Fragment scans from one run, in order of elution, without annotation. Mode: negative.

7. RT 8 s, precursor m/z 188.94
  126.91 [10000]

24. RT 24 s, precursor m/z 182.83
  182.82 [10000]

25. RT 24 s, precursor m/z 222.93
  148.92 [10000]

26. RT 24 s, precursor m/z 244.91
  200.92 [10000]
  202.92 [2896]

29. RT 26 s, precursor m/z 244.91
  200.92 [10000]
  201.92 [2566]
  244.91 [2566]

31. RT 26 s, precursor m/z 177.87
  160.84 [10000]

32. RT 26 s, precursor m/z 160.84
  160.84 [10000]

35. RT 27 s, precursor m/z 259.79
  126.91 [7549]
  170.85 [10000]

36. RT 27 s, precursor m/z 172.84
  128.89 [1729]
  172.84 [10000]

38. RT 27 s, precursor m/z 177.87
  160.84 [10000]

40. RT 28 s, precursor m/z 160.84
  160.84 [10000]

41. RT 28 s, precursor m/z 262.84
  110.06 [1102]
  126.91 [10000]
  172.84 [2881]
  180.83 [1328]
  218.83 [5337]

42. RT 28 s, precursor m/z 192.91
  120.91 [10000]

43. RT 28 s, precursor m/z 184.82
  184.82 [10000]

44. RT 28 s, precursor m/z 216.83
  172.84 [10000]
  174.84 [828]

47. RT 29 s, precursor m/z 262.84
  126.90 [10000]
  172.84 [5615]
  218.83 [3193]
  220.83 [981]

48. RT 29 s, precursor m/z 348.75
  126.90 [5762]
  142.91 [9717]
  143.92 [1791]
  144.91 [7808]
  144.93 [1224]
  148.93 [1328]
  182.83 [2805]
  184.82 [2537]
  186.90 [1462]
  188.90 [1015]
  188.92 [2224]
  222.84 [4866]
  224.84 [10000]
  226.84 [1403]
  239.83 [2971]
  241.82 [1403]
  266.83 [1896]
  267.82 [5386]
  268.83 [7524]
  269.82 [5342]
  270.83 [970]
  348.74 [925]

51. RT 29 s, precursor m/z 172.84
  111.48 [175]
  127.90 [183]
  128.89 [4026]
  135.51 [215]
  172.84 [10000]

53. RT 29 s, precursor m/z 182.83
  180.83 [3333]
  181.06 [1205]
  182.83 [10000]

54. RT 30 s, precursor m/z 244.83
  126.90 [5557]
  172.84 [10000]
  200.92 [1376]

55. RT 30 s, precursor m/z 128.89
  128.89 [10000]

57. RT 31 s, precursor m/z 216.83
  172.84 [10000]
  174.84 [771]

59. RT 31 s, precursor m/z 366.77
  126.90 [1024]
  142.92 [405]
  148.92 [625]
  150.92 [934]
  158.84 [422]
  170.85 [4080]
  172.84 [10000]
  174.84 [1154]
  178.92 [563]
  182.83 [3032]
  184.82 [1958]
  204.91 [2690]
  206.91 [1621]
  214.84 [563]
  216.83 [1159]

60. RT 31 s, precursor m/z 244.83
  126.91 [3005]
  129.03 [819]
  172.84 [10000]

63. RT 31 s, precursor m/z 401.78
  126.90 [10000]
  146.95 [2242]
  160.84 [2556]
  162.84 [2646]
  170.85 [4797]
  172.84 [6904]
  174.84 [1884]
  177.48 [2242]
  190.91 [1749]
  218.83 [2288]
  220.91 [2063]
  250.76 [3723]
  252.75 [3364]
  254.75 [2556]

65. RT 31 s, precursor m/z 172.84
  101.73 [167]
  126.90 [1617]
  128.89 [3142]
  130.89 [196]
  157.96 [137]
  170.84 [3096]
  172.84 [10000]

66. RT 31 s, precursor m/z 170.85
  100.23 [284]
  119.79 [629]
  126.90 [6431]
  127.72 [264]
  165.44 [345]
  170.77 [345]
  170.85 [10000]

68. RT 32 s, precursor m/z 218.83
  174.84 [10000]

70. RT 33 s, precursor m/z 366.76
  126.90 [523]
  148.93 [1037]
  158.85 [657]
  160.84 [657]
  170.85 [5254]
  172.84 [10000]
  173.84 [419]
  174.84 [1456]
  182.83 [2322]
  184.82 [1322]
  204.91 [5034]
  206.91 [2340]
  214.84 [1190]
  216.83 [2112]
  218.83 [533]
  268.82 [523]

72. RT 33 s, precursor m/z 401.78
  126.90 [6562]
  170.84 [5547]
  172.84 [10000]
  194.90 [3594]
  202.90 [2969]
  250.76 [2969]
  252.75 [4375]
  264.73 [6250]
  280.71 [5469]

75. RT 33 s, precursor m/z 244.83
  129.04 [5825]
  172.84 [10000]
  173.03 [4395]

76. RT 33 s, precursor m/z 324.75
  115.45 [1284]
  126.91 [10000]
  174.84 [1317]
  228.83 [3379]

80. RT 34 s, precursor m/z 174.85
  128.89 [4407]
  132.98 [1636]
  156.99 [515]
  158.95 [567]
  166.92 [739]
  172.84 [10000]
  174.84 [5210]

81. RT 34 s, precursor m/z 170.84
  126.89 [3628]
  170.85 [10000]

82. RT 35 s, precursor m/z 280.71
  126.90 [10000]
  174.84 [7876]
  202.84 [3289]
  280.71 [4453]

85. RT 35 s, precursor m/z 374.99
  126.90 [1384]
  162.84 [975]
  172.84 [877]
  174.99 [818]
  177.87 [2495]
  177.88 [799]
  180.83 [994]
  191.02 [936]
  217.00 [10000]
  218.01 [818]
  238.91 [1462]
  258.81 [760]
  278.72 [721]
  294.69 [2106]

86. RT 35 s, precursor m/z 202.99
  142.97 [3770]
  156.98 [10000]
  175.00 [5244]

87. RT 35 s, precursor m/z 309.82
  126.90 [10000]
  172.84 [3003]
  266.82 [1626]

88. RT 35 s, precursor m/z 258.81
  115.00 [10000]

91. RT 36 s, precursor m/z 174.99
  130.89 [7412]
  131.00 [5649]
  174.84 [10000]

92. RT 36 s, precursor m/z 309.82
  126.91 [10000]
  153.02 [1054]
  172.84 [1653]
  250.92 [1339]
  266.82 [1083]

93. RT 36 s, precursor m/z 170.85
  170.85 [10000]

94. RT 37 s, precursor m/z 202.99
  156.98 [5864]
  159.00 [3984]
  160.98 [3984]
  174.99 [10000]

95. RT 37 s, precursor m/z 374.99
  126.91 [693]
  162.84 [780]
  173.01 [1438]
  174.99 [2478]
  177.87 [867]
  190.99 [659]
  217.00 [10000]
  236.91 [780]
  276.72 [970]
  294.69 [884]

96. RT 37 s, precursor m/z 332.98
  126.91 [9155]
  172.84 [3083]
  174.99 [10000]
  217.00 [3184]

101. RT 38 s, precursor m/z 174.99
  132.98 [10000]
  174.84 [7246]

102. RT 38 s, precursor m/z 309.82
  126.90 [10000]
  144.97 [3442]

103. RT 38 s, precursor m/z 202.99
  132.98 [2949]
  156.98 [10000]
  159.00 [4172]
  160.98 [2734]
  174.99 [6260]

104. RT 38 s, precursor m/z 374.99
  126.91 [1534]
  172.85 [1070]
  173.01 [930]
  174.99 [1326]
  180.84 [930]
  217.00 [10000]
  218.01 [1163]
  258.81 [1163]
  294.69 [1884]

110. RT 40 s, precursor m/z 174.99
  131.00 [10000]
  132.98 [7583]

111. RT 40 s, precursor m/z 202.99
  131.00 [6958]
  156.98 [6196]
  160.98 [10000]
  174.99 [5000]

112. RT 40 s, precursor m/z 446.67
  126.91 [10000]
  172.84 [2798]

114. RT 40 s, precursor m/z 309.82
  126.91 [10000]
  146.97 [1560]
  152.89 [1600]

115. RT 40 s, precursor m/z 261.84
  126.91 [10000]

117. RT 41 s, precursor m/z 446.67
  126.90 [10000]
  172.84 [4766]

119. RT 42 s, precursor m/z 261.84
  126.90 [10000]
  218.83 [2114]

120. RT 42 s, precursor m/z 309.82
  100.98 [1555]
  126.90 [10000]

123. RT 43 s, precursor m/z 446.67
  126.90 [10000]
  145.97 [2542]
  172.84 [2487]
  216.83 [2155]

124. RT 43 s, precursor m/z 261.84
  126.91 [10000]
  218.83 [1873]

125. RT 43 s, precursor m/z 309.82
  126.91 [10000]

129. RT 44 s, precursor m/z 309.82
  126.91 [10000]
  144.97 [740]

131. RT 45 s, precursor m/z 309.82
  126.91 [10000]

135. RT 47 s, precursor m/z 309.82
  125.03 [555]
  126.90 [10000]
  146.97 [825]

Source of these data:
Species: Asparagopsis taxiformis
MS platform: Bruker timsTOF
Preparation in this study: Freeze-dried biomass extracted with DCM:MeOH 2:1, fractionated by VLC (B', D', F', H', I'); Kinetex C18 reversed phase, water/acetonitrile with formic acid gradient, timsTOF Pro 2, negative ESI, DDA.
Material: gametophyte thalli
Time: Summer
Sampling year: 2023
This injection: sample source: sample; chromatography: Reversed phase; Phenomenex Kinetex C18 (50 x 2.1mm,1.7um)
Title: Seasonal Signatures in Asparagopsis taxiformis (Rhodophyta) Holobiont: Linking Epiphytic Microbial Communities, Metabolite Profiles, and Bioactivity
